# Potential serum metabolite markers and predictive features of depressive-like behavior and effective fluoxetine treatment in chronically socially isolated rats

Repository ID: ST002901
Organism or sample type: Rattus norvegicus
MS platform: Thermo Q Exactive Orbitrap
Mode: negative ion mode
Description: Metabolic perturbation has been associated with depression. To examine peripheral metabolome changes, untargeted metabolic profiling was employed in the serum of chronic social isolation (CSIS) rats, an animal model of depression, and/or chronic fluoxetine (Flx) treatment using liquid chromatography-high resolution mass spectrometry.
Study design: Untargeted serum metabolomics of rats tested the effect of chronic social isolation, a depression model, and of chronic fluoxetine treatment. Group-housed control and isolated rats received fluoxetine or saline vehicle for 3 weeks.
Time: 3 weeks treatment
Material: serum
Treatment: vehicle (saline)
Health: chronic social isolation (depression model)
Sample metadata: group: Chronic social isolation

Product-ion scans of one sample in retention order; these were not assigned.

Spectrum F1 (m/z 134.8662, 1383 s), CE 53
134.867 | 100 / 89.025 | 11 / 66.855 | 5 / 61.158 | 6

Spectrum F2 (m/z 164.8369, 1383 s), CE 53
164.838 | 100 / 91.795 | 47 / 76.775 | 45 / 67.134 | 39 / 52.120 | 38 / 51.656 | 33

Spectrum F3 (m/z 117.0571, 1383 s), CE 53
99.927 | 100 / 95.064 | 33 / 89.863 | 39 / 59.014 | 38

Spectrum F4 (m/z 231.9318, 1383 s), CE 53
212.600 | 86 / 147.653 | 91 / 139.843 | 87 / 139.497 | 73 / 138.345 | 78 / 117.371 | 100 / 103.893 | 68 / 54.476 | 68

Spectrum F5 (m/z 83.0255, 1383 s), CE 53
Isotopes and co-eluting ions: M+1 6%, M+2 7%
83.025 | 100 / 72.314 | 46 / 62.150 | 41 / 53.436 | 40

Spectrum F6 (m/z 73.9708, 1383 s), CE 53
62.324 | 88 / 59.953 | 100 / 58.647 | 87 / 56.824 | 81

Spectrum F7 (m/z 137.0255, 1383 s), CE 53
93.035 | 100 / 83.984 | 24 / 78.105 | 23

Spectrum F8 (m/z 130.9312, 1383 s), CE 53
114.150 | 100 / 93.117 | 92 / 85.067 | 91

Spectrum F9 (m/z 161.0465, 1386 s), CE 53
91.973 | 91 / 82.870 | 100 / 73.030 | 100 / 70.055 | 72

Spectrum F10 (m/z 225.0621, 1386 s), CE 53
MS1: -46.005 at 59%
150.209 | 92 / 139.705 | 82 / 103.349 | 100

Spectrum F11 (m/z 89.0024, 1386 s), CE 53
87.009 | 62 / 71.014 | 100

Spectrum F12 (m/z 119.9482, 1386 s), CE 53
111.416 | 21 / 91.976 | 26 / 90.140 | 21 / 88.334 | 23 / 81.132 | 22 / 68.824 | 20 / 61.988 | 100 / 56.389 | 21

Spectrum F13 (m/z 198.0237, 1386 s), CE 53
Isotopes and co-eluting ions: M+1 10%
192.433 | 71 / 171.613 | 66 / 156.053 | 70 / 63.962 | 100

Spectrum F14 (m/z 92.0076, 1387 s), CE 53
83.783 | 80 / 70.633 | 71 / 66.992 | 100

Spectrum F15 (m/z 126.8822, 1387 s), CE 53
100.060 | 16 / 86.089 | 14 / 82.946 | 100 / 76.077 | 15

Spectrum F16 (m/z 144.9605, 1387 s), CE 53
115.715 | 91 / 85.337 | 87 / 84.250 | 100 / 73.468 | 73 / 70.897 | 69 / 68.762 | 69 / 58.607 | 71

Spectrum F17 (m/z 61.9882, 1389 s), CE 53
61.988 | 100

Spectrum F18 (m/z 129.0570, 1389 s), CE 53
124.195 | 49 / 117.455 | 38 / 112.127 | 39 / 109.794 | 46 / 84.944 | 100 / 70.521 | 32 / 54.833 | 33

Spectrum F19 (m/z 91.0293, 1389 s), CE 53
91.030 | 100 / 88.884 | 35 / 79.523 | 36 / 54.444 | 30

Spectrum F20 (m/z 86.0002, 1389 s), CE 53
86.000 | 100 / 71.300 | 34 / 67.232 | 33 / 56.075 | 30 / 50.805 | 29

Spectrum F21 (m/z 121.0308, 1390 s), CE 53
121.031 | 100 / 77.832 | 13 / 70.214 | 11

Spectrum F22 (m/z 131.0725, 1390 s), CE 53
131.073 | 100 / 119.075 | 58 / 101.869 | 50 / 85.067 | 91 / 80.934 | 50

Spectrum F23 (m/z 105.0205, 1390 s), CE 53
74.959 | 71 / 63.909 | 65 / 59.014 | 100 / 57.003 | 67

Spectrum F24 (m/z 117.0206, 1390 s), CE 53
103.992 | 36 / 99.927 | 100 / 93.054 | 39 / 73.030 | 59 / 71.050 | 44

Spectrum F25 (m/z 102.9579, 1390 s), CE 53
73.030 | 32 / 69.891 | 30 / 63.064 | 27 / 59.014 | 100 / 57.034 | 64

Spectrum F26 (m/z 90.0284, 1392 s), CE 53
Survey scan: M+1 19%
90.029 | 100 / 77.565 | 4 / 75.484 | 5 / 58.974 | 4 / 57.677 | 5

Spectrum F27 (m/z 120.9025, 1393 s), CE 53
91.975 | 100 / 72.540 | 84 / 51.664 | 89

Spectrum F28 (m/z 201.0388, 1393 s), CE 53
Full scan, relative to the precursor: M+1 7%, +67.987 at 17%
165.976 | 19 / 105.082 | 18 / 91.975 | 21 / 89.025 | 100 / 88.958 | 18 / 69.032 | 16 / 60.902 | 21 / 53.958 | 16

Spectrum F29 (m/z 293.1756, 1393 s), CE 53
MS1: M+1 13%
286.026 | 89 / 161.644 | 100 / 72.414 | 90 / 59.882 | 64 / 57.355 | 63 / 51.715 | 75

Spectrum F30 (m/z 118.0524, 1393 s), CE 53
97.732 | 96 / 93.797 | 100 / 71.937 | 92 / 58.043 | 94 / 52.342 | 80

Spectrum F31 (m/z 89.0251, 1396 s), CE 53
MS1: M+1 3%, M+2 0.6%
89.025 | 100 / 87.009 | 2 / 71.014 | 3

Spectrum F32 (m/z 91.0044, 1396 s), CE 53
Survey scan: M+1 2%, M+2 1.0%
71.292 | 94 / 56.916 | 100 / 55.151 | 96

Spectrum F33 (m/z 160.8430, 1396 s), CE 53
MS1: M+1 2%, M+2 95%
160.843 | 100 / 117.045 | 14 / 102.922 | 14 / 91.975 | 18 / 84.007 | 14

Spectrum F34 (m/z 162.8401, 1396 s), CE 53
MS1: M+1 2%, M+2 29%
162.840 | 100 / 151.134 | 21 / 136.713 | 21 / 122.367 | 20 / 84.261 | 20 / 76.694 | 22 / 65.458 | 17

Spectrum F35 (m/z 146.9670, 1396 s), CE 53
124.868 | 4 / 102.950 | 8 / 98.978 | 4 / 89.025 | 8 / 61.988 | 100

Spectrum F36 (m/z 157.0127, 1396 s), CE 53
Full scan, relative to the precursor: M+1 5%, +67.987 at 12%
153.138 | 17 / 124.365 | 18 / 113.178 | 17 / 107.528 | 21 / 89.025 | 100 / 70.724 | 14 / 65.383 | 17 / 51.536 | 14 / 51.496 | 16

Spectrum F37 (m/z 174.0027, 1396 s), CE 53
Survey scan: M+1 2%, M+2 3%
89.025 | 6 / 64.091 | 6 / 61.988 | 100

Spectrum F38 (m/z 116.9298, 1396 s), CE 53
116.930 | 84 / 99.927 | 100 / 91.977 | 36 / 85.906 | 28 / 73.029 | 49 / 71.050 | 35 / 63.005 | 30

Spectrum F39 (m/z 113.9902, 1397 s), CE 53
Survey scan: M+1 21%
109.160 | 89 / 96.511 | 85 / 94.506 | 100

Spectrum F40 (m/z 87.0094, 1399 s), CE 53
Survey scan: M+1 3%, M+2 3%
87.009 | 100 / 75.159 | 22 / 64.635 | 27 / 56.003 | 23 / 53.972 | 23 / 52.563 | 22

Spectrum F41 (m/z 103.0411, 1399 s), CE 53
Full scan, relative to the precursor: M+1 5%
103.041 | 88 / 96.123 | 25 / 73.030 | 60 / 59.014 | 100 / 57.034 | 54

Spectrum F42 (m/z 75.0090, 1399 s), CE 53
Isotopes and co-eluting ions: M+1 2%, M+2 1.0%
75.009 | 100 / 63.080 | 7

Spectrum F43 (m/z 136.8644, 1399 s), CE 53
136.864 | 92 / 93.035 | 100 / 59.345 | 23

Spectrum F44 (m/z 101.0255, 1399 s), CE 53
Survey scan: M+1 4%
93.435 | 78 / 74.899 | 82 / 73.029 | 100 / 54.932 | 83

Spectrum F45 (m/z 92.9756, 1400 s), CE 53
84.553 | 100 / 68.531 | 93

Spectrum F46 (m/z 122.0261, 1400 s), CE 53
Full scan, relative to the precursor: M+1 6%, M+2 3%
94.031 | 90 / 71.996 | 33 / 66.035 | 36 / 61.988 | 100

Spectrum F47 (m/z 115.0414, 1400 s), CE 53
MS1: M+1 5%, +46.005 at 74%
109.658 | 100 / 92.576 | 94 / 92.024 | 90 / 90.370 | 94 / 88.367 | 97 / 66.571 | 85 / 64.214 | 98

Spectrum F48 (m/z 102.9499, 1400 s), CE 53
78.966 | 32 / 73.030 | 78 / 59.014 | 100 / 57.034 | 62 / 52.012 | 35

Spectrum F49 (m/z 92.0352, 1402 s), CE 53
92.035 | 100 / 86.690 | 4 / 66.645 | 4 / 66.114 | 4 / 62.878 | 3 / 62.866 | 3 / 51.040 | 3

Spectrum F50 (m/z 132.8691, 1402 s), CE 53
132.869 | 100 / 98.042 | 9 / 62.817 | 8 / 52.383 | 9

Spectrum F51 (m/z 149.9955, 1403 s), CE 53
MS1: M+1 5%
149.996 | 100 / 138.957 | 55 / 123.272 | 70 / 111.820 | 62 / 103.989 | 60 / 60.154 | 48 / 53.772 | 49 / 50.443 | 43

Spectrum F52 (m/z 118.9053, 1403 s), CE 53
78.524 | 96 / 69.070 | 90 / 65.356 | 100

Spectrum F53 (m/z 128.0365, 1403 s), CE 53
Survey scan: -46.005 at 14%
128.037 | 97 / 99.048 | 100 / 96.941 | 57 / 96.008 | 45 / 65.057 | 45

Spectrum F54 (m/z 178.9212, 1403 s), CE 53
159.025 | 73 / 145.657 | 75 / 128.951 | 83 / 116.634 | 65 / 91.975 | 100 / 86.203 | 63 / 63.214 | 62 / 57.130 | 59 / 52.519 | 63

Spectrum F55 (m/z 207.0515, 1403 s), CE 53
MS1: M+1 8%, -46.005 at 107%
181.963 | 90 / 114.971 | 100 / 96.031 | 90 / 94.384 | 94 / 60.165 | 76 / 58.471 | 89 / 54.368 | 76 / 54.254 | 92

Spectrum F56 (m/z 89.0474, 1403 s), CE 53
87.010 | 82 / 72.993 | 19 / 71.014 | 100

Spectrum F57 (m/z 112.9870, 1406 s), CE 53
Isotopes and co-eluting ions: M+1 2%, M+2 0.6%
112.987 | 5 / 90.238 | 4 / 78.596 | 4 / 71.581 | 4 / 71.402 | 4 / 68.996 | 100 / 65.757 | 4 / 65.203 | 4

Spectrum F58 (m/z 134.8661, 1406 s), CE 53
134.867 | 100 / 88.018 | 8 / 59.059 | 7 / 57.893 | 7

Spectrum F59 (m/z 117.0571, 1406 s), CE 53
103.926 | 26 / 99.927 | 100 / 95.886 | 25 / 91.971 | 23 / 71.050 | 27 / 52.906 | 22

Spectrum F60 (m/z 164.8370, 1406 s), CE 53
164.838 | 100 / 136.552 | 69 / 91.974 | 94 / 73.379 | 65 / 55.147 | 70
